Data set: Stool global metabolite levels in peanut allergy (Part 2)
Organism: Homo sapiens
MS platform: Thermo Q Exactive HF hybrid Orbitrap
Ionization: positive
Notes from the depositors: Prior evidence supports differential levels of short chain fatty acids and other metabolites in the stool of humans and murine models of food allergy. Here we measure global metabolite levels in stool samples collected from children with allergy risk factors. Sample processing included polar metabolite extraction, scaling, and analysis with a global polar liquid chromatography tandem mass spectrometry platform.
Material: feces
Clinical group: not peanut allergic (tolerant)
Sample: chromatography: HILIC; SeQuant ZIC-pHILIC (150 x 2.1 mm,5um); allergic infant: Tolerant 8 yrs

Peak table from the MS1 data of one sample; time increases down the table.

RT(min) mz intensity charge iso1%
0.16 235.1807 1.5e7 1 14
0.16 131.1183 1.8e6 - -
0.16 83.0612 1.4e6 1 2
0.24 100.0763 3.6e6 1 2
0.27 114.0918 2.1e6 1 2
0.55 72.0816 1.0e6 - -
2.00 128.9538 2.2e6 - -
2.11 135.1018 1.5e6 - -
2.11 152.1284 1.0e6 - -
2.13 144.9824 1.3e6 - -
2.48 89.1080 2.0e6 - -
2.56 212.0952 5.6e6 1 4
2.81 388.3422 2.2e7 1 18
2.81 371.3157 2.0e7 1 17
2.83 316.2849 3.9e7 1 18
2.83 299.2583 2.8e7 1 17
2.83 338.3418 6.0e6 1 11
2.86 283.2635 4.4e6 1 9
2.86 385.3471 1.8e6 1 17
2.86 312.3266 1.5e6 1 15
2.90 328.3211 1.1e7 1 8
2.90 318.3003 7.7e6 1 8
2.90 326.3056 5.0e6 1 9
2.90 284.2950 5.0e6 1 9
2.90 174.1280 3.7e6 1 7
2.90 288.2537 2.5e6 1 8
2.90 271.2270 2.2e6 1 9
2.90 279.2325 1.6e6 1 12
2.90 324.2898 1.3e6 1 14
2.93 295.2274 1.6e6 1 12
2.96 300.2899 1.3e7 1 9
2.96 297.2430 4.6e6 1 7
2.96 330.2647 1.1e6 1 10
2.99 404.2072 1.6e7 1 11
2.99 387.1807 3.7e6 1 11
2.99 223.0970 1.1e6 1 8
2.99 243.1832 1.1e6 - -
2.99 332.2798 9.2e5 1 12
3.01 232.1700 1.8e6 1 9
3.01 288.1055 8.8e5 1 13
3.07 215.1581 2.9e6 - -
3.07 406.2956 2.1e6 1 16
3.07 116.0533 1.8e6 - -
3.10 300.1598 1.3e7 1 9
3.10 206.0672 3.7e6 1 5
3.10 313.2378 1.0e6 1 15
3.10 218.0672 9.2e5 - -
3.12 199.1808 7.4e6 1 6
3.15 399.2449 9.4e5 2 40
3.18 187.1265 3.7e7 1 6
3.18 229.1372 2.5e7 1 5
3.18 225.1963 1.5e7 1 8
3.18 738.4485 1.0e6 2 70
3.18 527.6634 8.6e5 3 66
3.21 408.3110 1.5e7 1 11
3.21 178.0358 2.5e6 1 7
3.21 672.4096 1.6e6 2 59
3.21 650.3957 1.4e6 2 60
3.21 694.4216 1.3e6 2 75
3.21 628.3847 1.1e6 1 21
3.21 194.1180 9.5e5 1 13
3.24 391.2843 9.0e6 1 12
3.24 692.4070 9.2e5 1 36
3.24 220.0464 9.0e5 - -
3.27 213.1599 7.8e7 1 10
3.27 348.2750 1.2e6 1 24
3.27 716.4362 1.2e6 1 36
3.27 236.1283 1.1e6 1 15
3.27 652.4116 1.1e6 1 31
3.27 584.3548 1.1e6 2 45
3.27 648.3787 9.6e5 1 36
3.30 171.1493 5.5e7 1 8
3.30 494.2927 1.9e6 1 31
3.30 564.3603 1.8e6 1 23
3.30 608.3868 1.5e6 1 24
3.30 650.3984 1.3e6 2 67
3.30 560.3301 1.2e6 1 20
3.30 628.3811 1.1e6 2 63
3.30 604.3539 1.1e6 1 29
3.30 648.3834 1.0e6 1 34
3.30 606.3678 9.7e5 2 62
3.32 520.3333 2.0e6 1 22
3.32 476.3056 2.0e6 1 20
3.32 357.2778 1.3e6 1 29
3.36 411.3281 9.0e5 1 23
3.39 595.3494 1.1e8 1 36
3.39 410.3266 8.4e6 1 13
3.39 432.2811 2.0e6 1 17
3.39 476.3079 2.0e6 1 20
3.39 357.2794 1.2e6 1 31
3.39 215.1757 1.2e6 - -
3.42 593.3343 4.5e7 1 25
3.42 221.0745 5.7e6 1 5
3.42 138.0551 5.6e6 1 3
3.42 179.0640 2.0e6 1 8
3.42 388.2540 1.7e6 1 11
3.45 216.1597 3.9e6 1 6
3.45 234.1338 3.8e6 1 5
3.45 591.3199 3.2e6 1 32
3.45 245.1862 2.2e6 1 11
